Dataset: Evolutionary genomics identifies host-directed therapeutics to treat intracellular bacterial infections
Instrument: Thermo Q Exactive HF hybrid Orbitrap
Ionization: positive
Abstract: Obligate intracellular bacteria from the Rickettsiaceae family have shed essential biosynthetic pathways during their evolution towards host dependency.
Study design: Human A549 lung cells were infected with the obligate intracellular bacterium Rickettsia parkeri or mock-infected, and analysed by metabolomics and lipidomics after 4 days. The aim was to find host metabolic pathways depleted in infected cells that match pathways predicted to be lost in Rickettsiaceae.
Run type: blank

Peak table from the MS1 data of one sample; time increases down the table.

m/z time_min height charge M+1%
198.176 6.09 2.2e5 - -
272.142 6.10 1.3e5 - -
105.045 6.11 1.0e5 - -
196.155 6.11 8.9e4 - -
107.070 6.12 1.9e5 - -
197.167 6.13 1.0e5 - -
88.076 6.14 6.9e5 - -
134.117 6.14 4.1e5 - -
90.091 6.16 1.1e6 1 5
337.142 6.16 9.8e4 - -
64.016 6.16 5.5e5 - -
60.058 6.16 2.8e5 - -
197.167 6.16 9.7e4 - -
308.858 6.18 2.0e5 - -
149.060 6.18 1.2e5 - -
214.112 6.18 1.0e5 - -
214.067 6.19 1.4e5 - -
117.102 6.19 1.0e5 - -
89.060 6.20 1.6e5 - -
141.087 6.21 4.7e5 - -
184.058 6.21 2.2e5 - -
137.071 6.21 1.1e5 - -
135.101 6.21 8.8e5 - -
139.083 6.21 1.9e5 - -
97.084 6.21 1.3e5 - -
253.179 6.21 9.3e4 - -
114.091 6.22 1.1e6 - -
118.086 6.22 9.0e5 - -
91.054 6.22 1.9e5 - -
196.119 6.22 9.4e4 - -
120.102 6.23 5.1e5 - -
217.154 6.23 3.3e5 - -
116.082 6.24 3.0e5 - -
214.115 6.24 8.4e4 - -
102.128 6.26 1.3e6 - -
179.118 6.26 2.2e5 - -
214.146 6.26 1.9e5 - -
287.244 6.26 8.7e4 - -
196.220 6.26 8.2e4 - -
61.053 6.27 1.3e6 - -
